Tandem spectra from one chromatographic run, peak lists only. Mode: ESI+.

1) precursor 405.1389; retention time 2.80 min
84.081 | 4 / 110.061 | 3 /
124.076 | 3 / 126.055 | 4 /
138.055 | 3 / 152.071 | 3 /
170.093 | 3 / 343.130 | 3 /
359.123 | 3 / 361.140 | 3 /
386.135 | 3 / 387.121 | 5 /
388.108 | 3 / 388.152 | 5 /
389.136 | 5 / 403.152 | 6 /
403.184 | 5 / 405.138 | 100

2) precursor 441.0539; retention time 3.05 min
211.072 | 2 / 223.108 | 3 /
226.071 | 3 / 227.103 | 2 /
251.103 | 2 / 253.118 | 2 /
258.098 | 2 / 267.134 | 2 /
271.092 | 2 / 283.129 | 42 /
284.132 | 5 / 285.145 | 21 /
286.149 | 3 / 297.144 | 2 /
299.124 | 4 / 313.140 | 6 /
314.147 | 3 / 441.052 | 100

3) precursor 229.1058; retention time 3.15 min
70.066 | 4 / 86.097 | 5 /
116.071 | 3 / 142.087 | 4 /
157.101 | 4 / 168.066 | 3 /
182.081 | 4 / 185.096 | 5 /
187.107 | 5 / 196.061 | 4 /
201.091 | 4 / 202.086 | 3 /
210.113 | 3 / 210.149 | 4 /
227.107 | 5 / 227.138 | 5 /
227.175 | 6 / 229.105 | 100

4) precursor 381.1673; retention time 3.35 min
124.076 | 11 / 227.107 | 11 /
318.097 | 10 / 319.201 | 24 /
334.126 | 12 / 336.107 | 11 /
346.128 | 11 / 362.125 | 16 /
363.118 | 21 / 363.157 | 29 /
363.228 | 21 / 364.101 | 18 /
364.141 | 16 / 365.133 | 19 /
379.153 | 16 / 379.189 | 32 /
379.226 | 12 / 381.167 | 100

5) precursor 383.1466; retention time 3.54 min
203.071 | 24 / 217.086 | 30 /
231.102 | 26 / 292.117 | 24 /
306.096 | 27 / 320.113 | 30 /
338.123 | 33 / 347.109 | 27 /
349.125 | 31 / 351.119 | 68 /
364.102 | 39 / 364.139 | 39 /
365.134 | 52 / 366.117 | 53 /
367.099 | 26 / 381.166 | 77 /
381.206 | 50 / 383.146 | 100

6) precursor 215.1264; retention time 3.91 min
110.060 | 8 / 142.086 | 5 /
143.086 | 5 / 152.071 | 7 /
154.086 | 6 / 155.070 | 8 /
156.102 | 5 / 159.080 | 5 /
169.086 | 5 / 169.101 | 7 /
171.081 | 6 / 171.117 | 5 /
184.097 | 5 / 187.076 | 6 /
187.112 | 6 / 213.091 | 9 /
213.128 | 6 / 215.126 | 100

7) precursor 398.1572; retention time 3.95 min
70.066 | 34 / 215.107 | 43 /
217.086 | 35 / 229.086 | 43 /
231.101 | 45 / 243.102 | 36 /
245.081 | 34 / 259.096 | 44 /
277.107 | 35 / 301.106 | 42 /
303.123 | 35 / 305.102 | 34 /
319.117 | 58 / 337.126 | 58 /
347.112 | 42 / 355.202 | 54 /
365.123 | 100 / 383.134 | 65

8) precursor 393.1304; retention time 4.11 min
175.075 | 61 / 201.091 | 70 /
215.107 | 72 / 229.086 | 73 /
243.102 | 65 / 271.096 | 63 /
273.112 | 64 / 315.121 | 63 /
317.099 | 62 / 331.119 | 60 /
361.130 | 71 / 363.121 | 85 /
376.139 | 88 / 377.130 | 99 /
377.173 | 80 / 378.118 | 100 /
378.152 | 93 / 379.142 | 70

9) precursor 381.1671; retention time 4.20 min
215.107 | 17 / 257.116 | 17 /
259.096 | 17 / 276.123 | 19 /
304.117 | 17 / 334.128 | 20 /
336.144 | 17 / 345.132 | 17 /
347.110 | 19 / 349.141 | 29 /
362.121 | 26 / 362.159 | 23 /
363.109 | 16 / 363.154 | 25 /
364.139 | 41 / 365.124 | 21 /
379.188 | 46 / 381.166 | 100

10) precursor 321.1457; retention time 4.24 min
159.081 | 14 / 173.096 | 16 /
175.075 | 14 / 187.112 | 13 /
189.091 | 15 / 201.091 | 17 /
203.107 | 14 / 215.107 | 17 /
217.086 | 14 / 231.101 | 17 /
276.122 | 18 / 289.120 | 18 /
291.135 | 18 / 304.118 | 37 /
319.129 | 15 / 319.168 | 33 /
319.205 | 16 / 321.148 | 100

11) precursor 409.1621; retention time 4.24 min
227.106 | 21 / 243.101 | 23 /
259.096 | 22 / 332.112 | 22 /
345.133 | 21 / 347.108 | 22 /
373.129 | 21 / 375.107 | 21 /
375.143 | 27 / 377.133 | 29 /
390.159 | 26 / 391.141 | 36 /
392.136 | 40 / 407.143 | 23 /
407.181 | 56 / 407.220 | 34 /
407.256 | 27 / 409.158 | 100

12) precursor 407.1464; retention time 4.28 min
173.097 | 59 / 215.107 | 59 /
229.086 | 59 / 243.102 | 61 /
257.117 | 58 / 271.095 | 60 /
285.112 | 65 / 305.132 | 79 /
332.112 | 75 / 349.140 | 69 /
364.140 | 63 / 364.206 | 81 /
373.129 | 69 / 377.134 | 84 /
390.116 | 65 / 390.157 | 65 /
391.148 | 90 / 392.136 | 100

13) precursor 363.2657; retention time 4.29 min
157.101 | 2 / 197.096 | 2 /
213.092 | 2 / 217.086 | 2 /
217.123 | 2 / 227.106 | 2 /
243.102 | 2 / 286.107 | 3 /
304.116 | 3 / 319.118 | 2 /
331.130 | 2 / 332.112 | 8 /
345.134 | 2 / 345.144 | 2 /
346.126 | 3 / 347.113 | 2 /
347.159 | 2 / 363.264 | 100

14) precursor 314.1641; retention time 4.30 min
186.105 | 12 / 197.096 | 12 /
199.112 | 12 / 201.091 | 13 /
213.091 | 12 / 216.115 | 18 /
225.091 | 13 / 227.107 | 17 /
229.086 | 12 / 242.130 | 13 /
243.102 | 17 / 255.101 | 17 /
257.116 | 12 / 269.116 | 15 /
271.095 | 13 / 271.132 | 16 /
283.094 | 16 / 285.087 | 100

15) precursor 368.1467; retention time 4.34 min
114.092 | 65 / 117.055 | 80 /
189.092 | 49 / 201.091 | 48 /
217.086 | 52 / 231.102 | 55 /
242.175 | 100 / 247.097 | 49 /
259.202 | 88 / 273.112 | 55 /
275.092 | 52 / 289.107 | 55 /
291.120 | 47 / 307.117 | 60 /
320.113 | 51 / 335.112 | 87 /
352.139 | 74 / 353.121 | 74

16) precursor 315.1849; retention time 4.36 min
100.076 | 7 / 143.086 | 4 /
185.133 | 4 / 201.091 | 4 /
213.091 | 4 / 220.170 | 4 /
227.107 | 5 / 241.122 | 4 /
243.102 | 4 / 255.100 | 5 /
261.196 | 5 / 269.116 | 6 /
271.095 | 4 / 271.132 | 4 /
279.207 | 11 / 282.096 | 4 /
297.173 | 9 / 315.184 | 100

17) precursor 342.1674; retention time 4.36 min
84.081 | 22 / 99.045 | 24 /
148.112 | 41 / 217.086 | 20 /
219.102 | 20 / 263.092 | 20 /
281.117 | 21 / 282.146 | 31 /
283.131 | 25 / 294.170 | 28 /
300.156 | 20 / 307.117 | 30 /
324.155 | 36 / 325.128 | 25 /
340.160 | 29 / 340.213 | 34 /
340.247 | 43 / 342.171 | 100

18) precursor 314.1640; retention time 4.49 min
79.040 | 46 / 185.096 | 50 /
197.096 | 46 / 200.038 | 68 /
201.091 | 50 / 213.091 | 50 /
216.115 | 100 / 227.107 | 51 /
229.086 | 49 / 241.122 | 58 /
243.101 | 49 / 255.100 | 51 /
257.080 | 46 / 269.117 | 50 /
271.096 | 55 / 271.132 | 75 /
280.190 | 46 / 299.115 | 49

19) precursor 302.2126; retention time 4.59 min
137.060 | 1 / 157.102 | 1 /
185.096 | 1 / 187.112 | 1 /
197.096 | 1 / 201.091 | 1 /
213.091 | 2 / 215.107 | 2 /
227.107 | 2 / 229.086 | 1 /
229.122 | 2 / 241.085 | 1 /
241.122 | 2 / 243.101 | 2 /
255.101 | 2 / 257.116 | 2 /
300.196 | 2 / 302.211 | 100

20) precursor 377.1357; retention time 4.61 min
201.091 | 71 / 213.091 | 60 /
215.107 | 62 / 227.107 | 68 /
231.102 | 74 / 241.086 | 64 /
241.122 | 59 / 243.102 | 66 /
245.117 | 58 / 255.101 | 63 /
273.111 | 65 / 299.127 | 65 /
315.120 | 62 / 333.130 | 78 /
347.126 | 79 / 361.130 | 100 /
362.122 | 87 / 362.159 | 65

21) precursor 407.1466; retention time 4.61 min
86.097 | 38 / 201.091 | 42 /
231.076 | 44 / 285.111 | 47 /
325.118 | 63 / 331.131 | 100 /
347.124 | 40 / 361.126 | 39 /
375.120 | 68 / 388.137 | 37 /
389.129 | 49 / 389.167 | 50 /
390.121 | 46 / 390.152 | 50 /
391.140 | 54 / 405.161 | 49 /
405.205 | 79 / 405.244 | 48

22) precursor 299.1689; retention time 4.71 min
81.071 | 13 / 93.070 | 11 /
95.086 | 15 / 107.086 | 13 /
121.065 | 14 / 123.117 | 12 /
135.081 | 11 / 143.016 | 11 /
163.075 | 15 / 173.133 | 18 /
177.091 | 13 / 224.165 | 14 /
227.107 | 11 / 238.107 | 12 /
239.106 | 13 / 253.122 | 11 /
255.101 | 12 / 299.167 | 100

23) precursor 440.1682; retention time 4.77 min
83.050 | 31 / 203.106 | 33 /
215.107 | 32 / 231.101 | 35 /
255.101 | 38 / 271.097 | 38 /
273.112 | 37 / 301.107 | 38 /
347.113 | 59 / 361.128 | 37 /
363.143 | 38 / 379.138 | 40 /
389.123 | 51 / 393.116 | 38 /
407.133 | 100 / 407.170 | 33 /
424.162 | 38 / 425.144 | 53

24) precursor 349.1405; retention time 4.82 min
159.080 | 51 / 201.091 | 74 /
203.107 | 67 / 215.107 | 64 /
227.106 | 58 / 231.102 | 56 /
245.117 | 65 / 273.111 | 53 /
274.107 | 59 / 277.120 | 77 /
287.127 | 59 / 305.139 | 51 /
306.133 | 54 / 319.131 | 100 /
320.112 | 78 / 333.134 | 69 /
334.129 | 90 / 349.140 | 56

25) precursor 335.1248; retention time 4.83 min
159.081 | 69 / 173.096 | 72 /
187.112 | 59 / 189.091 | 84 /
195.113 | 100 / 201.091 | 62 /
203.107 | 81 / 215.107 | 70 /
217.086 | 77 / 231.102 | 85 /
261.112 | 60 / 291.121 | 74 /
304.117 | 79 / 318.133 | 67 /
319.114 | 70 / 320.112 | 61 /
320.149 | 67 / 321.131 | 58

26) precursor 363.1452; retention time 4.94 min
199.112 | 72 / 201.091 | 86 /
215.107 | 100 / 227.106 | 70 /
229.086 | 74 / 231.102 | 79 /
241.086 | 77 / 241.122 | 76 /
243.101 | 71 / 257.117 | 85 /
271.133 | 77 / 285.111 | 70 /
299.128 | 90 / 303.119 | 75 /
317.139 | 75 / 345.134 | 72 /
346.128 | 77 / 361.220 | 71

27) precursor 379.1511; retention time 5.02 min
189.091 | 63 / 201.091 | 52 /
215.107 | 69 / 231.102 | 60 /
257.117 | 54 / 261.112 | 60 /
273.112 | 54 / 285.112 | 52 /
303.122 | 59 / 317.137 | 80 /
345.133 | 69 / 347.150 | 59 /
349.139 | 54 / 350.122 | 65 /
363.142 | 100 / 364.138 | 85 /
365.121 | 62 / 365.158 | 59

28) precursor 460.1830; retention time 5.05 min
123.081 | 52 / 135.080 | 59 /
153.054 | 50 / 167.070 | 48 /
175.075 | 50 / 191.070 | 53 /
193.086 | 50 / 205.086 | 47 /
229.086 | 47 / 245.953 | 59 /
247.096 | 50 / 255.101 | 55 /
301.107 | 47 / 319.116 | 54 /
372.857 | 68 / 407.132 | 63 /
425.142 | 100 / 441.158 | 55

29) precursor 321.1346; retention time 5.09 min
173.096 | 36 / 187.076 | 30 /
187.112 | 31 / 189.091 | 33 /
201.091 | 36 / 203.107 | 31 /
215.107 | 41 / 217.086 | 37 /
229.085 | 30 / 231.102 | 31 /
243.101 | 31 / 261.111 | 34 /
275.126 | 44 / 303.119 | 37 /
304.117 | 29 / 319.113 | 29 /
319.165 | 45 / 321.131 | 100

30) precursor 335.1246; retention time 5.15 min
121.065 | 89 / 161.096 | 75 /
173.096 | 81 / 175.075 | 70 /
187.112 | 74 / 189.091 | 98 /
203.107 | 85 / 215.107 | 90 /
217.086 | 85 / 231.102 | 95 /
245.117 | 75 / 259.096 | 99 /
275.126 | 77 / 277.105 | 76 /
291.122 | 100 / 319.116 | 88 /
320.113 | 88 / 321.132 | 69

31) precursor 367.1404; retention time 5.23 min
159.080 | 68 / 173.096 | 69 /
189.091 | 64 / 201.091 | 77 /
215.107 | 86 / 229.086 | 68 /
231.102 | 71 / 243.102 | 92 /
245.117 | 80 / 275.127 | 63 /
289.105 | 68 / 303.123 | 68 /
305.136 | 83 / 348.144 | 64 /
349.126 | 98 / 349.162 | 68 /
351.143 | 100 / 365.119 | 83

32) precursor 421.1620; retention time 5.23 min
109.065 | 74 / 189.091 | 78 /
201.091 | 70 / 213.091 | 68 /
215.107 | 67 / 243.102 | 69 /
255.101 | 68 / 257.118 | 71 /
269.117 | 74 / 285.112 | 80 /
299.127 | 72 / 327.123 | 81 /
345.132 | 87 / 359.147 | 77 /
387.144 | 100 / 391.147 | 63 /
405.155 | 99 / 406.152 | 61

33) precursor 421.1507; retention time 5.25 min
86.097 | 16 / 243.101 | 17 /
255.101 | 21 / 281.117 | 18 /
285.112 | 16 / 299.128 | 17 /
315.120 | 19 / 343.116 | 18 /
345.131 | 16 / 375.141 | 18 /
391.115 | 18 / 402.157 | 17 /
403.137 | 24 / 403.173 | 18 /
404.172 | 18 / 419.169 | 18 /
419.220 | 22 / 421.149 | 100

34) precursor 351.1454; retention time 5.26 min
157.101 | 62 / 173.096 | 73 /
187.112 | 71 / 189.091 | 64 /
201.091 | 67 / 203.107 | 74 /
215.107 | 62 / 217.087 | 67 /
227.107 | 66 / 231.102 | 82 /
245.117 | 81 / 273.111 | 73 /
287.128 | 62 / 305.136 | 72 /
320.113 | 72 / 333.131 | 100 /
334.129 | 63 / 349.128 | 67

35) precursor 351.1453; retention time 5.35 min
173.096 | 75 / 177.091 | 65 /
189.091 | 66 / 201.091 | 74 /
203.107 | 65 / 213.091 | 68 /
217.086 | 65 / 229.122 | 73 /
231.102 | 100 / 243.102 | 66 /
245.117 | 80 / 273.111 | 74 /
287.127 | 72 / 291.120 | 65 /
305.136 | 86 / 333.131 | 90 /
335.147 | 67 / 349.128 | 70

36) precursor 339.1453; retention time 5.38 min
88.040 | 67 / 159.081 | 53 /
173.096 | 62 / 175.076 | 51 /
175.112 | 69 / 189.091 | 51 /
201.091 | 64 / 203.107 | 99 /
215.107 | 54 / 217.086 | 55 /
219.101 | 59 / 261.112 | 65 /
275.128 | 53 / 294.170 | 65 /
306.133 | 64 / 308.113 | 80 /
321.132 | 93 / 339.142 | 100

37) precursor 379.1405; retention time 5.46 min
203.107 | 24 / 213.091 | 23 /
227.107 | 24 / 229.122 | 28 /
241.122 | 23 / 255.138 | 24 /
257.117 | 26 / 273.113 | 25 /
285.112 | 23 / 301.107 | 28 /
301.143 | 23 / 317.136 | 25 /
333.132 | 23 / 361.128 | 37 /
361.164 | 24 / 363.142 | 29 /
377.211 | 26 / 379.135 | 100

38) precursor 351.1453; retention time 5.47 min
189.091 | 58 / 201.091 | 58 /
203.107 | 66 / 213.091 | 59 /
217.086 | 57 / 229.086 | 57 /
229.122 | 56 / 231.102 | 73 /
245.117 | 75 / 273.111 | 72 /
289.142 | 58 / 291.120 | 64 /
305.137 | 70 / 320.112 | 62 /
333.132 | 100 / 334.129 | 55 /
335.147 | 63 / 349.219 | 58

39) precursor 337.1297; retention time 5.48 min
121.065 | 100 / 161.096 | 62 /
187.112 | 65 / 189.091 | 79 /
201.091 | 62 / 203.107 | 73 /
215.107 | 82 / 217.086 | 81 /
229.123 | 61 / 231.102 | 92 /
245.118 | 63 / 259.097 | 77 /
275.128 | 70 / 277.107 | 72 /
291.122 | 67 / 319.116 | 69 /
319.152 | 63 / 335.148 | 62

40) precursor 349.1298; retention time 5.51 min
173.096 | 25 / 199.112 | 24 /
201.091 | 30 / 215.107 | 26 /
227.107 | 24 / 229.122 | 26 /
243.102 | 29 / 245.117 | 24 /
257.117 | 26 / 271.096 | 23 /
271.132 | 23 / 287.128 | 25 /
289.106 | 25 / 303.122 | 27 /
331.116 | 24 / 331.153 | 28 /
333.132 | 24 / 349.125 | 100

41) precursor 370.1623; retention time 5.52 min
163.075 | 52 / 173.096 | 47 /
189.091 | 46 / 203.107 | 46 /
211.111 | 46 / 215.107 | 54 /
227.107 | 54 / 253.122 | 57 /
267.102 | 47 / 267.137 | 44 /
269.117 | 52 / 277.107 | 54 /
281.117 | 45 / 283.132 | 46 /
295.117 | 45 / 299.127 | 44 /
337.127 | 100 / 355.135 | 63

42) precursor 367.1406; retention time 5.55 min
175.075 | 55 / 177.091 | 58 /
201.091 | 68 / 215.107 | 67 /
217.086 | 56 / 229.086 | 65 /
229.122 | 56 / 245.117 | 73 /
261.112 | 58 / 289.107 | 78 /
305.136 | 63 / 331.153 | 63 /
333.130 | 65 / 334.128 | 65 /
349.126 | 81 / 349.163 | 55 /
351.143 | 100 / 365.155 | 70

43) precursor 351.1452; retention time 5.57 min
203.107 | 59 / 215.107 | 68 /
217.087 | 59 / 227.107 | 66 /
229.122 | 70 / 231.101 | 75 /
245.117 | 75 / 273.112 | 69 /
287.128 | 62 / 289.106 | 57 /
289.143 | 56 / 291.121 | 68 /
305.137 | 72 / 320.113 | 56 /
333.132 | 100 / 335.148 | 73 /
349.125 | 72 / 349.160 | 60

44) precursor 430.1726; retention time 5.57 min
109.065 | 62 / 153.055 | 61 /
159.081 | 58 / 201.091 | 70 /
203.107 | 56 / 213.091 | 65 /
217.086 | 55 / 219.102 | 57 /
231.102 | 59 / 247.097 | 54 /
253.122 | 56 / 255.102 | 53 /
331.154 | 55 / 349.128 | 63 /
363.106 | 80 / 393.154 | 60 /
395.135 | 100 / 395.167 | 77

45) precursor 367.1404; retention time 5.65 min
173.096 | 40 / 189.091 | 39 /
201.091 | 41 / 215.107 | 43 /
243.102 | 43 / 245.117 | 50 /
273.112 | 43 / 287.127 | 43 /
289.107 | 51 / 305.137 | 49 /
333.132 | 54 / 334.128 | 44 /
349.127 | 56 / 349.164 | 47 /
351.143 | 58 / 365.119 | 45 /
365.160 | 47 / 367.137 | 100

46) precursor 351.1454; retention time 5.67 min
201.091 | 34 / 213.091 | 30 /
215.107 | 32 / 227.107 | 30 /
231.102 | 38 / 245.118 | 43 /
259.096 | 30 / 273.111 | 37 /
289.143 | 32 / 291.120 | 35 /
305.138 | 39 / 317.137 | 31 /
320.113 | 32 / 333.132 | 47 /
335.147 | 32 / 349.124 | 36 /
349.165 | 34 / 351.140 | 100

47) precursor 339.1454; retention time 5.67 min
159.080 | 49 / 173.096 | 34 /
175.112 | 36 / 189.091 | 37 /
201.091 | 41 / 203.107 | 37 /
219.102 | 50 / 247.097 | 36 /
261.112 | 47 / 265.107 | 62 /
270.206 | 34 / 277.143 | 35 /
308.113 | 93 / 320.149 | 34 /
321.131 | 49 / 321.169 | 100 /
322.128 | 33 / 339.142 | 70

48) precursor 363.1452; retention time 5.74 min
173.096 | 18 / 199.112 | 19 /
201.091 | 20 / 215.107 | 21 /
241.122 | 20 / 243.102 | 24 /
257.117 | 24 / 259.097 | 18 /
259.133 | 22 / 271.096 | 18 /
285.112 | 26 / 301.143 | 24 /
303.121 | 27 / 317.138 | 24 /
345.133 | 26 / 361.161 | 20 /
361.215 | 19 / 363.141 | 100

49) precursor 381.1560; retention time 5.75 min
201.091 | 49 / 215.107 | 46 /
217.086 | 47 / 231.102 | 49 /
241.122 | 46 / 245.117 | 45 /
257.117 | 54 / 259.132 | 51 /
261.112 | 42 / 285.112 | 47 /
301.144 | 43 / 303.122 | 58 /
319.152 | 46 / 345.133 | 44 /
347.148 | 63 / 363.142 | 86 /
365.159 | 55 / 381.152 | 100

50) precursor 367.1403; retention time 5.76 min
201.091 | 40 / 215.107 | 40 /
227.107 | 38 / 243.102 | 39 /
245.117 | 43 / 247.097 | 39 /
261.112 | 41 / 273.112 | 40 /
287.128 | 39 / 289.106 | 52 /
303.158 | 39 / 305.137 | 47 /
333.132 | 56 / 349.127 | 53 /
349.163 | 45 / 351.143 | 53 /
365.157 | 54 / 367.135 | 100

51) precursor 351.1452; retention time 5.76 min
173.096 | 32 / 189.091 | 29 /
201.091 | 32 / 203.107 | 32 /
215.107 | 29 / 229.122 | 35 /
231.102 | 32 / 245.117 | 39 /
273.112 | 36 / 287.128 | 28 /
289.143 | 31 / 291.120 | 33 /
305.137 | 38 / 333.132 | 55 /
335.148 | 32 / 349.125 | 31 /
349.165 | 30 / 351.140 | 100

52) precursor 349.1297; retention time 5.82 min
173.096 | 27 / 185.096 | 27 /
199.112 | 28 / 201.091 | 26 /
215.107 | 28 / 227.107 | 29 /
229.086 | 29 / 229.123 | 29 /
243.102 | 30 / 243.138 | 27 /
245.117 | 29 / 257.117 | 25 /
271.096 | 27 / 289.106 | 31 /
303.121 | 32 / 331.152 | 36 /
347.145 | 26 / 349.125 | 100

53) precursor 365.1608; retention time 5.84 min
173.096 | 40 / 185.096 | 38 /
189.091 | 36 / 201.091 | 38 /
215.107 | 44 / 231.102 | 48 /
241.123 | 40 / 243.102 | 35 /
245.117 | 37 / 257.117 | 35 /
259.133 | 40 / 287.128 | 52 /
301.143 | 45 / 305.136 | 38 /
319.153 | 43 / 347.148 | 65 /
363.140 | 57 / 365.156 | 100

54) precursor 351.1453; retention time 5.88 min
173.096 | 28 / 185.096 | 29 /
189.091 | 25 / 203.107 | 33 /
217.122 | 26 / 229.123 | 28 /
231.102 | 37 / 245.117 | 36 /
259.133 | 25 / 273.112 | 42 /
287.127 | 25 / 289.143 | 26 /
291.121 | 31 / 305.137 | 30 /
333.132 | 39 / 335.148 | 38 /
349.162 | 27 / 351.141 | 100

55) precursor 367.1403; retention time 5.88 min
173.096 | 71 / 187.112 | 67 /
189.091 | 65 / 201.091 | 86 /
229.086 | 64 / 231.102 | 82 /
245.117 | 94 / 261.113 | 66 /
287.128 | 73 / 289.107 | 86 /
305.137 | 86 / 308.186 | 94 /
333.132 | 79 / 349.126 | 86 /
349.164 | 100 / 351.143 | 80 /
365.120 | 77 / 365.156 | 91

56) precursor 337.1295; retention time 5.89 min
173.096 | 79 / 187.112 | 59 /
189.091 | 75 / 201.091 | 70 /
203.107 | 62 / 215.107 | 60 /
217.086 | 82 / 219.102 | 64 /
231.102 | 98 / 231.138 | 61 /
245.117 | 63 / 259.097 | 73 /
261.112 | 66 / 277.107 | 81 /
291.122 | 60 / 304.117 | 62 /
319.153 | 77 / 335.145 | 100

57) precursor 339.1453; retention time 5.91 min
173.096 | 51 / 189.091 | 39 /
191.107 | 42 / 201.091 | 43 /
215.107 | 39 / 217.123 | 39 /
219.102 | 54 / 233.117 | 44 /
247.096 | 45 / 261.112 | 58 /
277.143 | 39 / 279.122 | 50 /
293.138 | 43 / 307.115 | 38 /
321.131 | 62 / 323.148 | 48 /
337.161 | 44 / 339.142 | 100

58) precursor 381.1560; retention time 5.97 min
189.091 | 21 / 215.106 | 20 /
229.122 | 28 / 231.102 | 20 /
243.102 | 24 / 257.117 | 24 /
271.097 | 21 / 275.127 | 21 /
287.128 | 23 / 303.122 | 29 /
319.151 | 21 / 331.117 | 20 /
345.133 | 24 / 347.148 | 28 /
348.144 | 21 / 363.142 | 36 /
365.158 | 36 / 381.152 | 100

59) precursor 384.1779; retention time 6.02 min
175.076 | 66 / 193.086 | 53 /
203.107 | 56 / 205.086 | 57 /
215.107 | 54 / 217.087 | 65 /
227.107 | 52 / 231.102 | 75 /
245.117 | 64 / 261.112 | 55 /
273.112 | 55 / 275.091 | 53 /
281.117 | 54 / 291.123 | 81 /
305.137 | 53 / 341.138 | 56 /
351.143 | 100 / 369.151 | 64

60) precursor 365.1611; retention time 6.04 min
201.091 | 38 / 215.107 | 36 /
227.107 | 39 / 229.122 | 36 /
241.123 | 34 / 243.102 | 36 /
287.128 | 62 / 289.107 | 34 /
301.144 | 34 / 303.158 | 36 /
305.136 | 41 / 319.152 | 35 /
347.148 | 59 / 349.128 | 36 /
349.164 | 35 / 363.142 | 61 /
363.228 | 90 / 365.156 | 100

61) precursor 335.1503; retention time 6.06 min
159.081 | 60 / 185.096 | 60 /
187.112 | 61 / 189.091 | 72 /
201.091 | 78 / 203.107 | 68 /
215.107 | 90 / 229.086 | 62 /
229.122 | 68 / 231.102 | 74 /
243.102 | 80 / 245.118 | 60 /
257.117 | 88 / 273.149 | 60 /
275.128 | 85 / 289.143 | 74 /
317.137 | 100 / 333.129 | 60

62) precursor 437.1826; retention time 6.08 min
243.102 | 23 / 253.123 | 22 /
269.117 | 25 / 285.113 | 20 /
297.112 | 23 / 341.139 | 29 /
357.170 | 21 / 361.129 | 21 /
387.143 | 24 / 401.160 | 29 /
403.138 | 28 / 403.175 | 20 /
419.134 | 22 / 419.171 | 34 /
421.150 | 24 / 421.186 | 21 /
435.164 | 42 / 437.179 | 100

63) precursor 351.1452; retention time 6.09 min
173.096 | 34 / 201.091 | 35 /
215.107 | 30 / 227.107 | 34 /
229.122 | 29 / 231.102 | 38 /
245.117 | 38 / 273.112 | 49 /
287.128 | 32 / 289.143 | 31 /
291.120 | 33 / 305.138 | 36 /
333.133 | 49 / 333.168 | 31 /
335.148 | 49 / 349.125 | 35 /
349.161 | 39 / 351.141 | 100

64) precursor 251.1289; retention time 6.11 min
95.050 | 28 / 113.060 | 26 /
147.081 | 26 / 149.096 | 31 /
161.096 | 24 / 163.075 | 32 /
173.096 | 27 / 177.091 | 47 /
191.070 | 35 / 191.107 | 74 /
193.086 | 29 / 205.122 | 31 /
207.138 | 30 / 209.117 | 42 /
219.102 | 61 / 233.118 | 26 /
235.133 | 46 / 251.126 | 100

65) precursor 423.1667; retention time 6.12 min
225.091 | 20 / 227.107 | 22 /
229.123 | 19 / 257.117 | 20 /
285.113 | 23 / 327.122 | 19 /
329.138 | 24 / 343.154 | 23 /
345.133 | 21 / 359.147 | 20 /
387.144 | 21 / 389.124 | 19 /
389.160 | 35 / 405.156 | 35 /
407.170 | 31 / 421.148 | 36 /
421.187 | 24 / 423.163 | 100

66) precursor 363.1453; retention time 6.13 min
185.096 | 20 / 199.112 | 22 /
227.107 | 23 / 229.123 | 26 /
241.123 | 21 / 243.102 | 25 /
257.117 | 25 / 280.191 | 25 /
285.112 | 25 / 301.142 | 24 /
303.121 | 24 / 317.137 | 24 /
344.188 | 33 / 345.133 | 27 /
345.169 | 25 / 347.148 | 22 /
361.162 | 24 / 363.142 | 100

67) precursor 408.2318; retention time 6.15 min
93.070 | 2 / 119.086 | 2 /
133.101 | 2 / 154.086 | 2 /
173.096 | 2 / 241.122 | 2 /
257.117 | 2 / 271.132 | 2 /
283.133 | 2 / 301.143 | 2 /
303.122 | 2 / 329.138 | 2 /
347.146 | 2 / 375.143 | 2 /
389.160 | 2 / 391.138 | 3 /
391.174 | 3 / 408.230 | 100

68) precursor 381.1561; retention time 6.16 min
201.091 | 41 / 215.107 | 37 /
229.122 | 40 / 243.101 | 35 /
245.117 | 37 / 257.118 | 36 /
259.133 | 35 / 287.128 | 37 /
303.123 | 55 / 317.137 | 39 /
319.153 | 36 / 331.118 | 35 /
345.133 | 38 / 347.148 | 44 /
349.125 | 36 / 363.143 | 71 /
365.158 | 44 / 381.151 | 100

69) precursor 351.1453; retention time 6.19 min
173.096 | 24 / 185.096 | 24 /
189.091 | 24 / 201.091 | 24 /
215.107 | 24 / 229.122 | 28 /
231.102 | 32 / 245.117 | 31 /
273.113 | 32 / 289.142 | 25 /
291.121 | 32 / 305.137 | 25 /
319.115 | 26 / 333.132 | 31 /
335.148 | 29 / 349.125 | 24 /
349.161 | 31 / 351.141 | 100

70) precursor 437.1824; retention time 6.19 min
83.050 | 21 / 180.102 | 23 /
227.107 | 21 / 239.107 | 24 /
253.122 | 21 / 269.117 | 26 /
271.132 | 22 / 317.137 | 21 /
345.132 | 21 / 359.148 | 20 /
400.248 | 37 / 401.159 | 25 /
403.141 | 28 / 403.172 | 29 /
419.170 | 38 / 421.150 | 26 /
435.163 | 42 / 437.179 | 100

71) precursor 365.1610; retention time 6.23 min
201.091 | 26 / 215.107 | 34 /
217.086 | 27 / 231.102 | 26 /
243.101 | 28 / 245.117 | 35 /
257.116 | 26 / 259.133 | 35 /
287.128 | 36 / 303.158 | 34 /
319.153 | 31 / 329.138 | 29 /
331.153 | 26 / 333.130 | 26 /
347.148 | 41 / 349.163 | 32 /
363.140 | 47 / 365.156 | 100

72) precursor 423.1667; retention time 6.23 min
215.107 | 23 / 227.107 | 22 /
241.122 | 20 / 243.101 | 20 /
299.128 | 23 / 301.143 | 21 /
327.123 | 22 / 343.154 | 21 /
345.133 | 22 / 361.164 | 22 /
373.128 | 22 / 387.145 | 21 /
389.160 | 25 / 405.154 | 34 /
407.170 | 20 / 421.148 | 43 /
421.184 | 21 / 423.163 | 100

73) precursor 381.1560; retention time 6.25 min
203.107 | 29 / 215.107 | 30 /
229.122 | 31 / 245.117 | 30 /
257.117 | 34 / 259.133 | 30 /
261.112 | 30 / 303.122 | 40 /
317.138 | 32 / 319.153 | 31 /
345.133 | 31 / 345.169 | 34 /
347.148 | 48 / 349.127 | 33 /
363.142 | 59 / 363.179 | 35 /
365.160 | 43 / 381.151 | 100

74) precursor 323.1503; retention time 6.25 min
147.081 | 18 / 159.081 | 17 /
161.096 | 18 / 173.096 | 21 /
189.091 | 23 / 201.091 | 18 /
203.107 | 25 / 217.086 | 18 /
217.123 | 20 / 219.102 | 20 /
231.102 | 21 / 245.117 | 26 /
247.097 | 18 / 263.091 | 21 /
263.128 | 21 / 277.143 | 19 /
305.138 | 24 / 323.147 | 100

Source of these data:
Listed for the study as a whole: Synechococcus, environmental samples
MS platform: Q Exactive HF-X
Study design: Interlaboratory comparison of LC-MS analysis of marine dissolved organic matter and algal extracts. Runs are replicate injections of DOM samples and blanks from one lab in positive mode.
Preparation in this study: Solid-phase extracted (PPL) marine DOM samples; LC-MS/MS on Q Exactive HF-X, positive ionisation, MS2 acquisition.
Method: positive mode, MS2, Q Exactive HF-X
Study: DOM Interlab-LCMS 2021 - lab 18
Keywords: DOM, Interlab LCMS
